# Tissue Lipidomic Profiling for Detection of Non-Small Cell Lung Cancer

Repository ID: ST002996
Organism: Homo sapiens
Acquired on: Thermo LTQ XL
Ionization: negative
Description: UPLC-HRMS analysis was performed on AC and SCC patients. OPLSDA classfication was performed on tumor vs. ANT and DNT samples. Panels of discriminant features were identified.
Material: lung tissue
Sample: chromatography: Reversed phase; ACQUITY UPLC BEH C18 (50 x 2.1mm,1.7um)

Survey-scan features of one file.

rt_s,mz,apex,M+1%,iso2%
945,453.092,6.4e4,-,-
945,539.139,5.5e4,-,-
945,131.070,5.2e4,-,-
945,146.897,4.7e4,-,-
946,180.859,2.8e5,-,-
946,212.849,2.0e5,-,-
946,275.994,2.0e5,-,-
946,182.861,1.4e5,-,-
946,190.888,1.4e5,-,-
946,209.849,1.2e5,-,-
946,1119.882,6.8e4,89,-
946,184.889,6.7e4,-,-
946,135.894,6.1e4,-,-
946,265.056,5.4e4,-,-
946,136.862,5.0e4,-,-
946,277.070,4.7e4,-,-
947,471.025,1.9e5,-,-
947,132.867,1.5e5,-,-
947,423.033,1.4e5,-,-
947,179.859,1.2e5,-,-
947,187.888,9.6e4,-,-
947,369.121,9.3e4,-,-
947,143.035,8.9e4,-,-
947,133.013,8.8e4,-,-
947,242.943,8.2e4,-,-
947,440.026,7.0e4,-,-
947,112.988,6.9e4,-,-
947,341.087,6.8e4,-,-
947,280.093,6.6e4,-,-
947,481.016,5.9e4,-,-
947,161.885,5.6e4,-,-
947,311.202,5.5e4,-,-
947,220.877,5.3e4,-,-
947,561.202,5.1e4,-,-
947,884.551,4.8e4,-,-
948,181.079,1.4e5,-,-
948,379.102,1.2e5,-,-
948,208.848,1.0e5,-,-
948,479.016,8.6e4,-,-
948,466.977,7.9e4,-,-
948,181.138,5.7e4,-,-
948,111.019,5.0e4,-,-
948,221.082,5.0e4,-,-
948,222.042,4.8e4,-,-
948,1065.597,4.6e4,-,-
949,271.957,8.2e4,-,-
949,1067.106,7.4e4,-,-
949,225.078,4.8e4,-,-
951,307.934,2.1e5,-,-
951,178.858,1.9e5,-,-
951,160.841,1.7e5,-,-
951,162.838,1.6e5,-,-
951,163.050,1.3e5,-,-
951,134.864,9.1e4,-,-
951,167.836,6.9e4,-,-
951,431.994,6.5e4,-,-
951,309.987,5.0e4,-,-
951,142.050,4.9e4,-,-
951,149.993,4.7e4,-,-
952,211.850,7.6e4,-,-
952,180.855,6.9e4,-,-
952,169.833,6.1e4,-,-
952,173.035,5.2e4,-,-
952,144.065,4.7e4,-,-
952,190.061,4.6e4,-,-
953,411.073,5.7e4,-,-
954,736.138,1.3e5,-,-
954,123.019,7.0e4,-,-
954,184.062,5.7e4,-,-
954,228.798,4.8e4,-,-
955,210.848,1.2e5,-,-
955,206.850,1.2e5,-,-
955,214.851,8.0e4,-,-
955,175.050,5.5e4,-,-
955,368.268,4.9e4,-,-
956,134.893,4.0e5,-,-
956,143.035,1.0e5,-,-
956,112.980,6.6e4,-,-
957,176.858,1.3e5,-,-
957,423.327,7.7e4,-,-
957,153.029,5.9e4,-,-
957,249.115,5.0e4,-,-
957,325.218,4.9e4,-,-
957,194.035,4.8e4,-,-
959,195.810,4.5e5,-,-
959,199.804,3.0e5,-,-
959,305.937,2.8e5,-,-
959,214.846,7.6e4,-,-
959,366.940,6.7e4,-,-
959,185.081,5.7e4,-,-
960,221.154,6.3e4,-,-
960,215.057,4.9e4,-,-
961,163.025,1.3e5,-,-
961,196.842,1.3e5,-,-
961,201.801,8.2e4,-,-
961,164.034,6.6e4,-,-
961,198.067,5.7e4,-,-
961,163.039,4.9e4,-,-
962,269.960,2.2e5,-,-
962,176.825,1.2e5,-,-
962,310.132,9.8e4,-,-
962,195.855,8.8e4,-,-
962,149.035,7.6e4,-,-
962,576.100,7.2e4,-,-
962,182.046,6.2e4,-,-
962,189.041,5.9e4,-,-
962,175.061,5.5e4,-,-
962,201.077,5.3e4,-,-
962,737.141,5.1e4,-,-
962,165.030,4.6e4,-,-
963,341.126,5.3e5,-,-
963,146.965,3.6e5,-,-
963,467.971,2.2e5,24,-
963,547.146,1.9e5,31,-
963,429.997,1.8e5,-,-
963,503.948,1.7e5,-,-
963,181.079,1.7e5,-,-
963,131.035,1.1e5,-,-
963,290.069,1.1e5,-,-
963,212.987,1.0e5,-,-
963,316.948,9.6e4,-,-
963,591.077,9.0e4,-,-
963,197.851,8.9e4,-,-
963,129.012,7.1e4,-,-
963,581.049,6.7e4,-,-
963,177.030,6.6e4,-,-
963,260.983,6.0e4,-,-
963,192.890,6.0e4,-,-
963,505.029,6.0e4,-,-
963,323.060,5.8e4,-,-
963,404.077,5.7e4,-,-
963,143.070,5.3e4,-,-
963,224.057,5.2e4,-,-
963,292.055,5.0e4,-,-
963,196.051,4.8e4,-,-
964,465.974,4.3e5,-,-
964,174.828,3.4e5,-,-
964,266.088,1.8e5,-,-
964,211.882,1.7e5,-,-
964,501.951,1.7e5,-,-
964,129.975,1.5e5,-,-
964,195.997,1.4e5,-,-
964,340.130,1.4e5,-,-
964,145.051,1.4e5,-,-
964,266.764,1.2e5,-,-
964,117.018,1.1e5,-,-
964,102.955,9.9e4,-,-
964,707.184,7.6e4,-,-
964,537.107,6.8e4,-,-
964,121.943,6.3e4,-,-
964,407.113,6.1e4,-,-
964,150.030,5.8e4,-,-
964,278.039,5.7e4,-,-
964,405.081,5.5e4,-,-
964,164.926,5.4e4,-,-
964,317.051,5.0e4,-,-
964,213.041,4.9e4,-,-
964,1067.612,4.6e4,-,-
966,429.125,8.8e4,-,-
966,144.027,8.5e4,-,-
966,461.047,8.3e4,-,-
966,147.030,7.7e4,-,-
966,295.082,6.8e4,-,-
966,505.945,6.0e4,-,-
966,148.014,5.0e4,-,-
966,150.019,4.7e4,-,-
967,158.978,1.0e5,-,-
967,112.980,1.0e5,-,-
967,164.046,9.3e4,-,-
967,528.085,8.1e4,-,-
967,250.145,6.4e4,-,-
967,475.256,6.4e4,-,-
967,185.968,6.2e4,-,-
968,225.012,2.2e5,-,-
968,545.071,6.7e4,-,-
968,136.039,5.4e4,-,-
968,212.057,4.9e4,-,-
968,236.029,4.7e4,-,-
969,239.028,1.2e5,-,-
969,777.162,6.0e4,-,-
969,302.953,5.0e4,-,-
969,285.207,4.8e4,-,-
969,305.952,4.6e4,-,-
970,354.705,5.2e4,-,-
970,472.093,5.0e4,-,-
971,289.056,6.5e4,-,-
971,189.030,4.9e4,-,-
971,144.044,4.7e4,-,-
971,179.034,4.6e4,-,-
973,228.798,5.9e4,-,-
973,181.136,4.7e4,-,-
974,115.919,5.5e5,-,-
974,181.061,1.3e5,-,-
974,148.060,7.0e4,-,-
974,177.040,5.0e4,-,-
974,130.050,4.7e4,-,-
974,210.078,4.6e4,-,-
975,181.078,1.4e5,-,-
975,341.087,7.0e4,-,-
976,139.006,2.5e5,-,-
976,112.980,9.4e4,-,-
976,142.050,5.9e4,-,-
976,193.051,5.2e4,-,-
976,407.169,4.6e4,-,-
978,149.023,5.9e4,-,-
978,248.058,5.8e4,-,-
979,145.051,1.1e5,-,-
979,248.849,5.6e4,-,-
981,152.977,6.1e4,-,-
981,505.029,5.3e4,-,-
981,158.081,5.1e4,-,-
981,197.082,4.8e4,-,-
982,112.988,1.0e5,-,-
982,724.911,5.6e4,-,-
982,407.113,4.8e4,-,-
982,368.268,4.6e4,-,-
983,720.206,5.2e4,-,-
984,115.919,5.6e5,-,-
984,379.102,9.9e4,-,-
984,325.218,5.3e4,-,-
984,239.129,5.0e4,-,-
985,179.045,5.1e4,-,-
986,181.062,1.3e5,-,-
988,214.851,4.7e4,-,-
989,131.035,1.0e5,-,-
989,387.089,6.1e4,-,-
990,112.980,1.0e5,-,-
991,104.024,5.5e4,-,-
991,139.014,5.2e4,-,-
991,455.069,4.9e4,-,-
992,139.006,3.0e5,-,-
992,181.079,1.6e5,-,-
992,184.889,8.7e4,-,-
992,198.839,7.0e4,-,-
992,236.930,5.7e4,-,-
992,207.031,5.2e4,-,-
992,234.929,5.2e4,-,-
992,440.026,5.0e4,-,-
992,250.145,4.8e4,-,-
993,145.051,9.4e4,-,-
993,102.955,8.3e4,-,-
995,222.878,8.6e4,-,-
995,221.154,5.4e4,-,-
996,323.060,5.9e4,-,-
996,184.062,5.0e4,-,-
997,144.922,6.5e4,-,-
997,297.244,4.8e4,-,-
997,201.113,4.7e4,-,-
997,201.077,4.7e4,-,-
998,143.035,8.0e4,-,-
998,183.004,6.1e4,-,-
998,425.142,4.7e4,-,-
999,181.062,1.4e5,-,-
999,219.052,8.3e4,-,-
999,341.087,7.5e4,-,-
999,354.705,5.5e4,-,-
1000,146.897,6.5e4,-,-
1000,155.886,4.7e4,-,-
1000,153.029,4.6e4,-,-
1002,203.940,8.7e4,-,-
1002,158.977,5.8e4,-,-
1002,255.072,5.5e4,-,-
1002,232.931,5.4e4,-,-
1003,145.051,9.6e4,-,-
1003,235.062,6.3e4,-,-
1003,407.169,5.0e4,-,-
1004,220.877,6.3e4,-,-
1005,131.035,9.4e4,-,-
1005,177.019,5.8e4,-,-
1006,219.878,5.3e4,-,-
1006,175.061,4.7e4,-,-
1006,264.934,4.6e4,-,-
1007,189.888,6.3e4,-,-
1007,514.064,5.7e4,-,-
1007,185.081,5.7e4,-,-
1007,121.003,5.4e4,-,-
1007,233.930,5.1e4,-,-
1007,359.956,5.0e4,-,-
1007,126.899,4.6e4,-,-
1008,181.079,1.5e5,-,-
1008,147.030,5.7e4,-,-
1008,164.034,4.6e4,-,-
1010,139.006,2.8e5,-,-
1010,212.046,5.9e4,-,-
1011,143.035,7.1e4,-,-
1011,192.890,6.6e4,-,-
1011,159.884,5.7e4,-,-
1011,184.863,4.8e4,-,-
1012,161.010,4.9e4,-,-
1012,154.040,4.8e4,-,-
1012,425.142,4.7e4,-,-
1013,174.828,1.8e5,-,-
1013,131.035,1.1e5,-,-
1013,337.206,4.9e4,-,-
1014,635.294,6.0e4,-,-
1014,164.926,4.9e4,-,-
1015,189.041,6.3e4,-,-
1015,126.907,5.2e4,-,-
1015,126.018,4.9e4,-,-
1017,134.893,2.7e5,-,-
1017,139.014,4.7e4,-,-
1018,181.079,1.6e5,-,-
1018,159.019,6.3e4,-,-
1018,440.026,4.9e4,-,-
1019,174.828,1.4e5,-,-
1019,249.115,5.9e4,-,-
1019,234.929,5.9e4,-,-
1019,158.885,5.6e4,-,-
1019,779.158,5.1e4,-,-
1020,221.082,4.8e4,-,-
1021,143.035,6.2e4,-,-
1021,177.040,5.4e4,-,-
1022,139.006,2.8e5,-,-
1022,134.893,2.8e5,-,-
1022,137.023,2.5e5,-,-
1022,366.940,5.6e4,-,-
1022,411.126,5.3e4,-,-
1022,462.064,4.7e4,-,-
1024,174.828,1.4e5,-,-
1024,186.887,6.6e4,-,-
1025,131.035,7.5e4,-,-
1025,135.030,5.8e4,-,-
1026,181.079,1.7e5,-,-
1026,112.988,1.0e5,-,-
1026,302.953,5.1e4,-,-
1027,101.023,1.2e5,-,-
1027,505.029,5.8e4,-,-
1027,121.003,5.2e4,-,-
1028,248.849,6.4e4,-,-
1028,164.046,5.8e4,-,-
1028,189.041,5.7e4,-,-
1028,117.918,5.6e4,-,-
1028,264.934,5.5e4,-,-
1028,178.888,4.8e4,-,-
1028,289.056,4.7e4,-,-
1029,156.980,1.0e5,-,-
1029,720.206,6.9e4,-,-
1029,227.057,5.5e4,-,-
1029,185.968,5.1e4,-,-
1029,355.086,5.0e4,-,-
1033,158.081,4.9e4,-,-
1033,161.010,4.8e4,-,-
1034,181.079,1.9e5,-,-
1034,112.988,9.9e4,-,-
1035,143.035,6.8e4,-,-
1035,341.055,5.4e4,-,-
1035,407.112,5.1e4,-,-
1035,171.102,5.0e4,-,-
1036,788.546,6.5e4,-,-
1036,537.108,5.2e4,-,-
1038,183.004,6.0e4,-,-
1038,250.145,5.8e4,-,-
1038,111.007,5.2e4,-,-
1039,297.244,6.3e4,-,-
1039,974.977,5.7e4,-,-
1039,514.989,5.4e4,-,-
1040,134.893,2.8e5,-,-
1041,341.088,7.3e4,-,-
1041,152.977,6.8e4,-,-
1041,159.055,4.8e4,-,-
1042,131.035,8.4e4,-,-
1045,135.970,5.5e4,-,-
1045,249.964,4.9e4,-,-
1046,635.294,5.1e4,-,-
1046,278.040,4.9e4,-,-
1047,137.023,2.5e5,-,-
1047,143.035,7.0e4,-,-
1047,399.068,5.0e4,-,-
1047,174.066,4.8e4,-,-
1047,111.019,4.7e4,-,-
1048,455.135,6.5e4,-,-
1048,340.130,5.1e4,-,-
1048,130.050,5.0e4,-,-
1048,212.987,5.0e4,-,-
1048,139.003,4.8e4,-,-
1049,145.051,8.5e4,-,-
1049,233.930,5.9e4,-,-
1049,310.132,5.7e4,-,-
1050,234.929,4.7e4,-,-
1052,228.798,6.1e4,-,-
1053,134.893,2.7e5,-,-
1053,341.126,1.2e5,-,-
1053,112.998,5.9e4,-,-
1053,462.064,5.0e4,-,-
1054,307.952,5.3e4,-,-
1056,220.877,5.4e4,-,-
1057,139.006,3.1e5,-,-
1057,181.079,1.7e5,-,-
1057,186.887,5.8e4,-,-
1057,126.899,5.6e4,-,-
1059,341.087,8.1e4,-,-
1059,195.855,5.6e4,-,-
1060,219.052,4.8e4,-,-
1061,135.894,6.4e4,-,-
1061,341.130,5.1e4,-,-
1061,140.034,4.7e4,-,-
1062,145.051,7.3e4,-,-
1062,819.201,5.7e4,-,-
1062,635.293,5.7e4,-,-
1062,178.014,5.2e4,-,-
1062,571.019,4.7e4,-,-
1063,134.893,3.1e5,-,-
1063,159.019,5.1e4,-,-
1064,209.849,4.6e4,-,-
1068,537.108,4.8e4,-,-
1069,455.069,6.9e4,-,-
1069,666.061,4.6e4,-,-
1070,387.089,6.3e4,-,-
1072,139.006,2.8e5,-,-
1078,139.006,3.1e5,-,-
